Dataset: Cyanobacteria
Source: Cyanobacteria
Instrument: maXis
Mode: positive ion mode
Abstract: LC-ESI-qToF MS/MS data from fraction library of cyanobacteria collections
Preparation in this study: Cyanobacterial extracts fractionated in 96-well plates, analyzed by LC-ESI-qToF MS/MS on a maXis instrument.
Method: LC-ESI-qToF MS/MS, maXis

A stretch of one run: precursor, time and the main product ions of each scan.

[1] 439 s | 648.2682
129.151,8;
149.093,15;
149.110,6;
155.067,6;
169.123,7;
180.101,6;
186.167,7;
194.131,12;
235.129,10;
263.157,6;
279.103,8;
279.186,6;
281.099,8;
292.115,6;
299.159,6;
302.790,6;
319.227,12;
331.217,7;
335.219,10;
337.232,100;
338.241,36;
355.230,9;
367.132,7;
385.152,13;
395.162,12;
453.164,6;
454.190,6;
483.765,7;
537.294,7;
592.153,6;
608.724,6;
613.254,6;
618.369,6;
645.761,11;
646.502,6;
648.264,49

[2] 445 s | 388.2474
121.100,2;
149.096,2;
166.122,2;
173.132,2;
177.108,2;
191.078,2;
194.110,3;
205.097,2;
216.097,2;
219.098,2;
220.170,2;
221.180,2;
256.008,2;
262.177,6;
266.823,2;
273.182,2;
274.189,2;
276.123,4;
278.134,2;
285.176,2;
292.881,2;
304.792,2;
319.225,7;
320.224,4;
321.241,2;
325.207,2;
335.356,2;
341.179,2;
359.884,2;
369.168,2;
373.189,2;
376.197,2;
382.101,2;
385.813,2;
386.290,4;
388.246,100

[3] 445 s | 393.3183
109.058,9;
112.041,9;
146.110,8;
150.089,10;
178.118,9;
180.101,10;
187.054,8;
192.142,10;
210.881,9;
220.161,10;
221.178,11;
222.176,17;
250.174,9;
261.176,14;
262.178,100;
263.180,20;
264.189,16;
270.198,7;
271.160,7;
273.152,9;
276.203,12;
280.195,8;
285.177,8;
289.080,11;
303.182,17;
313.326,8;
314.031,11;
323.243,8;
325.217,9;
326.205,8;
347.258,8;
374.303,14;
376.312,10;
391.248,38;
391.327,11;
393.318,35

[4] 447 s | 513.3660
109.059,4;
134.054,8;
148.933,5;
156.994,6;
177.115,6;
195.014,6;
205.111,5;
209.117,5;
226.107,7;
248.113,4;
253.085,5;
258.133,5;
316.964,5;
329.129,6;
359.212,6;
431.221,6;
436.243,4;
440.363,5;
447.329,4;
450.229,7;
453.431,6;
462.812,5;
467.253,6;
475.092,5;
482.812,5;
483.360,7;
483.394,5;
483.879,5;
484.367,6;
485.202,5;
510.316,6;
511.263,6;
511.303,5;
511.476,5;
511.589,5;
513.363,100

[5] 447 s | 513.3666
134.056,6;
141.872,6;
151.114,5;
159.117,5;
193.154,6;
195.084,5;
205.096,11;
226.950,5;
229.076,5;
239.044,6;
243.967,5;
248.118,9;
249.128,5;
273.070,5;
275.228,6;
277.256,5;
285.095,8;
287.192,6;
329.208,5;
333.188,6;
337.246,6;
355.834,5;
375.121,5;
397.281,5;
408.060,5;
449.419,5;
481.338,8;
482.305,5;
483.359,23;
484.357,6;
485.267,5;
485.366,5;
510.797,5;
511.234,6;
511.325,5;
513.365,100

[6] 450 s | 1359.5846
226.946,8;
256.031,11;
337.235,9;
365.283,7;
367.148,10;
463.249,8;
506.310,8;
523.206,7;
528.361,8;
643.266,7;
645.395,7;
653.284,8;
726.383,7;
729.268,8;
816.348,6;
825.343,5;
833.454,8;
901.359,6;
902.373,8;
997.424,10;
1031.522,7;
1083.487,8;
1120.660,8;
1131.797,8;
1248.533,8;
1312.255,7;
1345.765,7;
1359.579,100

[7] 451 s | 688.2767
145.097,15;
155.068,19;
159.866,15;
169.082,18;
223.097,20;
235.070,19;
244.080,35;
259.118,31;
278.091,16;
281.101,21;
288.916,23;
299.119,18;
309.127,25;
315.077,15;
343.232,15;
367.130,31;
373.131,15;
374.304,100;
375.311,42;
385.148,25;
394.304,17;
395.168,25;
401.109,21;
453.170,54;
455.165,15;
500.146,15;
511.251,16;
553.219,15;
557.225,16;
567.238,16;
596.243,27;
634.251,15;
653.277,16;
655.269,18;
685.345,16;
688.276,47

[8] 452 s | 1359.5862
149.098,2;
155.072,2;
241.103,2;
242.124,2;
243.116,2;
293.174,2;
337.248,3;
385.141,2;
471.198,2;
499.226,2;
557.208,2;
567.235,2;
596.835,3;
653.273,3;
677.228,2;
688.260,2;
739.317,3;
815.335,5;
825.362,7;
830.487,2;
901.371,2;
987.398,3;
997.411,2;
998.427,3;
1021.698,2;
1043.069,2;
1069.465,2;
1073.461,2;
1083.546,3;
1094.886,2;
1160.559,2;
1170.524,3;
1216.791,2;
1255.537,3;
1353.037,2;
1359.585,100

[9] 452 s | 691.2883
155.069,17;
171.116,14;
196.083,13;
223.091,28;
229.040,13;
281.098,19;
309.132,25;
330.166,14;
345.162,13;
362.054,12;
367.141,16;
374.304,99;
375.308,45;
375.341,19;
377.255,13;
386.164,14;
392.308,16;
395.161,27;
401.145,13;
453.175,29;
481.207,29;
539.205,26;
570.333,13;
596.745,13;
625.245,14;
627.241,16;
633.321,14;
643.251,20;
655.819,14;
672.210,12;
688.274,20;
688.362,13;
688.781,33;
689.288,25;
689.436,21;
691.284,100

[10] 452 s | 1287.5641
396.167,9;
400.129,9;
409.187,8;
481.204,10;
495.219,7;
567.253,5;
591.348,9;
653.273,6;
657.276,8;
684.382,8;
691.291,9;
729.308,7;
739.315,7;
744.298,9;
753.334,7;
825.352,13;
826.375,10;
831.356,7;
840.375,9;
855.453,7;
905.406,10;
915.384,6;
920.567,5;
926.386,10;
977.503,8;
1011.523,9;
1215.547,5;
1283.569,7;
1284.584,5;
1287.559,100

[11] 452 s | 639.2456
129.994,10;
165.121,10;
177.009,10;
183.032,10;
208.096,11;
228.995,12;
273.190,10;
275.218,12;
294.101,9;
313.269,9;
319.221,23;
327.230,14;
337.237,37;
338.233,24;
343.220,20;
343.279,10;
344.110,9;
344.272,9;
345.270,11;
363.217,9;
467.372,15;
482.650,9;
493.218,24;
494.232,9;
500.658,9;
503.209,18;
505.181,12;
507.248,17;
508.237,11;
524.247,13;
539.113,9;
552.232,64;
553.244,28;
565.206,15;
579.225,9;
639.243,100

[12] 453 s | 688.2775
96.925,11;
115.971,8;
209.033,9;
213.069,9;
244.084,10;
278.094,9;
281.097,13;
287.091,9;
288.914,8;
299.111,8;
325.171,10;
337.229,8;
347.254,8;
359.218,9;
371.166,10;
374.302,100;
375.303,23;
385.140,9;
392.311,15;
395.168,13;
415.850,8;
423.161,9;
453.172,16;
459.655,8;
493.277,8;
510.203,8;
514.414,9;
545.707,8;
571.241,12;
591.248,9;
625.242,10;
640.768,9;
653.274,13;
655.773,8;
685.430,10;
688.269,17

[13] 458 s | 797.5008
184.072,37;
219.099,40;
273.187,44;
291.203,38;
307.172,40;
309.204,36;
315.110,51;
324.890,34;
348.256,36;
367.236,36;
389.110,34;
423.853,44;
429.161,36;
447.308,68;
453.172,41;
459.825,35;
469.195,40;
481.340,45;
511.288,59;
533.340,40;
567.116,35;
581.300,39;
583.305,59;
599.121,38;
615.434,69;
655.361,37;
667.375,53;
671.514,37;
672.470,60;
694.370,46;
695.398,75;
717.902,41;
748.409,44;
766.498,78;
795.483,40;
797.503,100

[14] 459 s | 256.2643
113.064,2;
118.123,2;
136.930,2;
139.104,2;
142.015,2;
143.089,2;
165.902,2;
181.085,2;
182.085,3;
182.158,2;
186.007,2;
188.928,4;
189.084,2;
196.094,2;
204.977,2;
206.976,2;
210.841,3;
213.882,3;
215.220,2;
216.076,2;
219.011,2;
223.132,2;
224.021,3;
225.107,2;
226.030,3;
227.127,3;
236.939,2;
240.266,2;
254.172,2;
254.254,2;
256.264,100

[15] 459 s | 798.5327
180.093,8;
183.067,7;
199.134,9;
223.209,8;
235.129,7;
294.945,7;
325.256,7;
357.150,8;
371.189,8;
385.133,8;
391.815,7;
395.166,7;
417.288,7;
425.161,9;
454.886,7;
498.271,7;
505.223,8;
511.296,8;
523.475,7;
529.808,7;
531.779,9;
536.409,7;
553.258,7;
587.481,8;
595.363,11;
661.482,7;
671.484,16;
672.484,7;
695.415,12;
696.397,12;
765.935,11;
766.511,19;
767.509,18;
794.455,10;
795.485,8;
798.530,100

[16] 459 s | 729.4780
173.137,4;
233.111,3;
235.096,3;
262.925,4;
293.045,4;
297.177,3;
305.163,4;
345.240,5;
347.207,4;
363.145,3;
365.203,4;
381.899,3;
437.284,4;
453.821,6;
457.006,5;
488.271,3;
492.849,4;
497.307,4;
503.355,3;
505.277,4;
506.293,4;
511.819,3;
517.302,4;
519.349,4;
531.407,6;
540.287,3;
593.980,4;
614.413,3;
616.390,31;
617.400,16;
618.396,8;
630.326,4;
683.451,4;
709.468,7;
727.456,4;
729.477,100

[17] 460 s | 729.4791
136.077,2;
189.114,2;
219.117,2;
234.108,2;
258.226,2;
285.240,2;
292.187,3;
305.229,2;
312.186,2;
321.889,2;
325.276,4;
326.288,2;
371.304,2;
408.000,2;
424.084,3;
426.078,4;
434.716,2;
439.262,2;
454.792,2;
519.346,3;
520.349,2;
522.306,2;
554.555,2;
563.233,2;
593.384,2;
616.392,33;
617.394,10;
618.400,3;
620.409,2;
630.446,2;
637.766,2;
676.582,2;
677.430,2;
712.423,2;
727.443,3;
729.476,100

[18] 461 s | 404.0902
91.054,5;
160.120,4;
164.154,4;
166.043,6;
179.043,5;
208.068,5;
210.073,6;
215.077,5;
220.252,6;
221.130,4;
227.954,5;
325.267,4;
326.223,4;
327.174,9;
337.235,4;
338.201,5;
339.193,4;
354.173,4;
364.204,6;
365.192,5;
371.381,5;
385.313,5;
389.731,8;
391.276,5;
401.202,4;
402.091,33;
404.089,100

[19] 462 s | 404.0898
91.937,5;
107.088,5;
115.032,5;
117.027,4;
127.070,5;
130.050,4;
131.007,5;
149.132,5;
150.130,4;
153.020,5;
155.802,4;
160.988,4;
174.094,6;
193.080,4;
200.980,4;
224.069,4;
251.120,5;
254.851,4;
272.130,5;
309.698,5;
312.147,5;
317.811,5;
320.156,5;
327.169,7;
334.177,4;
341.190,4;
346.154,4;
359.220,4;
374.204,5;
381.677,4;
383.140,5;
389.227,7;
397.741,4;
401.332,4;
402.092,56;
404.089,100

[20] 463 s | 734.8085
115.074,19;
133.060,17;
177.168,20;
262.179,17;
287.090,17;
309.127,28;
316.082,17;
321.107,34;
335.199,17;
367.138,16;
373.123,17;
383.099,29;
395.168,28;
419.123,16;
422.167,19;
438.327,16;
471.174,19;
487.338,19;
539.215,19;
548.713,18;
596.246,16;
625.245,26;
634.253,26;
639.258,17;
639.773,17;
654.418,19;
657.777,16;
664.884,16;
682.782,27;
730.481,23;
731.286,26;
731.474,34;
731.790,31;
732.276,19;
733.300,28;
734.803,100

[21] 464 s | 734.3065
145.126,12;
156.085,14;
223.090,9;
235.209,11;
257.065,10;
281.100,15;
287.178,9;
299.102,16;
309.128,11;
323.014,9;
335.134,11;
369.153,9;
385.153,10;
395.213,9;
407.173,12;
412.296,9;
465.187,10;
478.294,9;
481.200,13;
502.686,10;
505.697,10;
539.213,12;
585.236,9;
619.404,9;
627.472,9;
639.261,10;
643.252,10;
653.272,9;
688.777,12;
698.786,10;
713.421,9;
730.478,26;
731.293,17;
731.792,18;
732.794,15;
734.308,100

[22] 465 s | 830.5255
133.086,7;
158.964,9;
159.967,7;
184.075,8;
288.920,7;
289.063,10;
297.235,9;
310.953,8;
315.096,7;
319.224,8;
335.659,7;
337.100,7;
401.153,10;
415.392,11;
453.211,7;
466.239,7;
475.365,7;
499.310,8;
571.246,7;
598.854,7;
602.335,7;
625.365,7;
639.772,8;
647.480,8;
681.440,7;
688.401,9;
690.784,7;
695.425,7;
698.303,10;
703.381,9;
706.400,7;
711.463,24;
712.471,10;
787.477,8;
818.951,7;
830.523,100

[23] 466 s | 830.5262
156.914,2;
194.992,2;
200.955,5;
225.149,2;
273.103,2;
303.872,2;
309.247,3;
315.107,2;
329.184,2;
362.308,3;
375.098,2;
377.171,2;
466.255,2;
517.330,2;
543.326,3;
549.973,3;
561.262,2;
565.418,2;
586.332,3;
649.385,2;
689.405,2;
698.804,3;
704.384,6;
706.393,2;
711.464,7;
712.460,3;
713.385,2;
738.278,2;
746.708,2;
768.522,3;
788.829,2;
800.355,3;
823.359,2;
826.554,2;
828.491,3;
830.526,100

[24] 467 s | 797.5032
226.958,4;
243.086,4;
301.094,6;
315.108,11;
326.241,4;
333.238,5;
355.145,3;
357.151,17;
358.161,4;
373.107,5;
401.142,4;
405.262,7;
424.264,3;
429.174,10;
435.240,3;
443.249,3;
493.313,7;
511.291,12;
512.288,4;
527.242,5;
527.285,9;
581.298,5;
582.297,4;
583.306,30;
584.315,26;
585.320,4;
595.306,4;
597.332,7;
625.350,5;
666.251,4;
669.385,5;
695.410,5;
779.488,6;
795.486,16;
795.844,4;
797.503,100

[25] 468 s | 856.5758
155.073,5;
183.032,5;
184.074,5;
226.951,5;
233.172,4;
261.105,5;
286.044,5;
311.094,5;
323.144,4;
324.146,4;
407.178,8;
413.133,4;
419.132,4;
485.826,5;
487.999,5;
501.033,5;
505.175,4;
507.404,4;
514.239,4;
541.167,4;
545.266,14;
583.452,4;
586.286,5;
619.137,4;
678.981,4;
682.464,5;
723.084,5;
824.551,18;
825.551,20;
825.657,5;
826.549,5;
834.473,4;
847.988,5;
853.503,5;
854.490,4;
856.575,100

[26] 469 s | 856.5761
184.070,2;
226.946,2;
260.964,2;
275.159,2;
289.212,1;
300.196,1;
309.163,2;
321.172,2;
351.188,1;
364.250,2;
423.055,2;
437.200,2;
463.327,1;
475.084,2;
536.129,2;
564.292,2;
584.880,2;
591.486,2;
620.420,1;
685.805,2;
687.677,2;
693.790,1;
693.952,1;
729.522,2;
759.485,1;
798.498,1;
813.465,2;
824.096,2;
824.544,13;
825.552,6;
826.555,4;
841.430,1;
844.925,2;
853.497,2;
853.582,2;
856.576,100

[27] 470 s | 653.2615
169.100,7;
255.010,9;
275.112,8;
285.105,7;
309.236,7;
313.262,8;
313.344,9;
325.221,7;
325.260,8;
325.304,8;
351.264,9;
353.262,12;
465.251,11;
474.186,9;
475.209,9;
476.216,9;
493.224,32;
494.231,12;
503.205,27;
504.206,7;
523.196,8;
535.226,10;
537.220,13;
537.296,9;
547.391,8;
552.236,73;
553.238,30;
554.236,16;
564.400,8;
565.195,13;
580.217,8;
611.420,9;
619.820,9;
649.415,9;
651.567,8;
653.260,100

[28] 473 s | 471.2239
121.099,7;
127.075,8;
150.087,6;
164.110,6;
175.878,6;
191.174,6;
194.148,7;
201.041,13;
201.115,6;
202.121,6;
220.054,8;
220.941,7;
229.110,7;
233.226,44;
234.235,7;
244.091,7;
254.134,6;
271.118,17;
287.229,7;
289.158,7;
309.145,6;
318.283,9;
327.176,21;
335.161,6;
336.702,8;
338.204,7;
346.272,100;
347.278,13;
348.274,11;
373.148,17;
395.233,8;
406.242,8;
423.201,12;
427.219,7;
428.210,7;
471.225,50

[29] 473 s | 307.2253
135.117,7;
147.117,5;
155.107,7;
161.129,6;
174.929,6;
190.171,10;
203.175,5;
223.096,7;
245.106,6;
259.242,15;
261.246,6;
263.207,7;
287.236,6;
288.177,6;
292.160,6;
297.678,8;
305.164,9;
305.214,7;
305.243,5;
307.225,100

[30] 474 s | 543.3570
201.048,4;
233.147,4;
235.132,3;
269.952,3;
301.141,4;
311.187,7;
329.216,3;
331.204,4;
335.677,5;
335.888,3;
340.976,4;
349.148,3;
374.297,3;
379.391,4;
391.181,5;
396.674,3;
397.225,5;
397.400,3;
409.243,3;
445.131,4;
494.033,4;
497.809,3;
540.143,4;
540.339,5;
541.055,5;
541.333,5;
543.356,100

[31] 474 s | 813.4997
185.044,2;
201.036,2;
243.085,4;
249.110,4;
301.086,5;
313.087,3;
315.105,11;
335.163,2;
357.152,15;
358.156,3;
373.147,3;
375.160,4;
385.109,8;
387.126,3;
427.157,3;
428.162,3;
429.175,6;
445.168,25;
446.174,4;
457.166,6;
463.302,3;
471.220,2;
509.276,4;
510.275,2;
525.271,7;
527.281,3;
581.292,8;
582.296,2;
599.302,13;
600.309,5;
610.366,2;
625.354,7;
626.360,3;
641.338,3;
777.821,3;
813.496,100

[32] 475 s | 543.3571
175.066,4;
178.091,5;
183.031,4;
185.129,4;
230.237,3;
247.942,4;
256.164,5;
273.182,3;
273.264,4;
293.085,3;
321.154,4;
369.225,3;
377.185,3;
379.385,4;
399.727,4;
405.833,3;
407.177,3;
472.895,3;
488.248,4;
489.277,5;
494.356,4;
498.257,4;
498.501,5;
507.485,5;
510.010,4;
511.314,4;
524.294,4;
528.846,4;
540.271,3;
540.424,3;
540.791,3;
541.284,3;
541.366,4;
543.355,100

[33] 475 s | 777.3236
113.094,20;
133.102,16;
213.076,21;
231.137,25;
248.886,18;
272.189,18;
292.104,20;
309.126,29;
309.246,19;
327.186,18;
341.233,32;
413.257,17;
451.323,18;
471.173,26;
481.209,21;
482.204,18;
487.152,24;
493.171,29;
511.300,20;
558.195,16;
567.268,25;
568.243,17;
606.870,16;
610.075,18;
634.250,27;
639.255,32;
656.272,16;
677.277,19;
681.216,19;
682.272,18;
695.230,19;
712.281,24;
725.803,18;
768.921,18;
774.318,28;
777.322,100

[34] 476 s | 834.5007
175.029,3;
201.104,3;
206.104,3;
226.961,3;
322.971,3;
327.154,3;
337.180,3;
369.236,3;
394.142,3;
402.852,3;
403.154,3;
426.236,3;
435.159,3;
451.217,3;
453.204,3;
460.371,3;
471.231,3;
503.846,3;
506.207,3;
538.244,3;
551.195,3;
579.267,3;
609.293,3;
619.556,3;
650.375,5;
655.406,4;
693.353,3;
694.422,3;
735.422,6;
736.419,6;
750.462,3;
825.100,3;
830.499,3;
831.524,5;
832.521,3;
834.497,100

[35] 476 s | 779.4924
99.048,5;
175.114,5;
183.136,6;
184.075,11;
195.063,10;
203.183,6;
213.065,6;
223.220,5;
226.173,6;
281.099,10;
282.109,5;
299.190,5;
300.115,6;
367.132,14;
368.140,5;
395.166,5;
428.193,6;
488.318,5;
492.844,5;
493.268,5;
509.275,18;
510.279,8;
511.286,37;
512.290,12;
527.390,7;
539.225,6;
588.450,5;
615.379,5;
639.253,5;
647.489,5;
763.470,8;
777.323,14;
777.470,8;
777.529,5;
777.826,9;
779.490,100

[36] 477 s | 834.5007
184.079,6;
209.108,6;
217.192,7;
226.951,6;
288.931,6;
309.240,6;
321.154,7;
335.214,6;
373.201,6;
393.258,7;
452.216,9;
459.237,6;
489.322,6;
502.320,6;
508.242,6;
525.215,7;
527.383,6;
559.104,6;
579.373,6;
603.933,7;
627.786,6;
628.870,7;
633.276,6;
650.369,8;
651.387,9;
679.369,6;
708.085,9;
735.440,6;
736.407,7;
736.455,6;
741.302,6;
757.253,6;
793.466,6;
830.487,8;
831.529,13;
834.499,100

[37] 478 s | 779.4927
151.109,3;
180.088,3;
185.041,4;
201.065,3;
202.127,3;
226.953,3;
281.098,3;
281.188,3;
282.102,3;
293.210,4;
310.252,3;
313.277,6;
345.251,3;
398.229,3;
399.815,4;
403.891,3;
409.493,3;
453.174,3;
509.275,13;
509.831,3;
510.286,4;
511.290,16;
512.295,6;
512.760,3;
521.147,3;
574.794,3;
579.340,3;
617.423,3;
641.172,3;
641.625,4;
707.852,3;
710.533,3;
775.352,3;
777.481,9;
777.819,4;
779.489,100

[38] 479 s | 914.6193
158.974,4;
206.081,3;
226.943,3;
251.073,4;
291.222,3;
292.173,3;
307.053,3;
311.258,4;
314.274,3;
317.045,3;
329.129,3;
351.102,3;
366.912,3;
369.231,3;
441.207,3;
466.527,3;
505.202,3;
576.417,3;
591.292,3;
619.295,3;
620.751,4;
673.764,3;
728.234,3;
742.911,3;
774.537,4;
779.487,3;
780.505,3;
787.549,4;
788.557,5;
789.560,3;
801.086,3;
882.587,13;
883.593,4;
884.171,3;
912.959,3;
914.615,100

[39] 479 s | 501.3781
197.048,9;
216.928,11;
217.186,7;
226.947,5;
234.236,10;
255.242,9;
282.912,8;
284.122,11;
300.048,10;
306.855,9;
315.163,8;
353.167,7;
362.929,8;
372.451,8;
378.304,21;
423.292,8;
437.141,9;
455.751,10;
458.095,8;
460.133,8;
471.275,11;
472.122,11;
498.963,9;
499.233,9;
501.373,100

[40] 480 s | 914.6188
226.948,4;
243.948,4;
248.209,4;
269.214,4;
289.225,4;
307.162,3;
315.040,7;
344.302,4;
350.279,4;
505.344,4;
510.265,3;
518.285,5;
538.374,3;
547.149,6;
547.461,4;
573.322,4;
610.252,3;
614.373,3;
621.164,4;
672.845,4;
673.506,4;
699.450,4;
774.040,4;
779.495,5;
787.558,4;
788.342,3;
788.563,5;
825.535,4;
836.490,4;
876.762,4;
882.595,5;
882.613,7;
883.589,4;
911.349,3;
912.647,4;
914.615,100
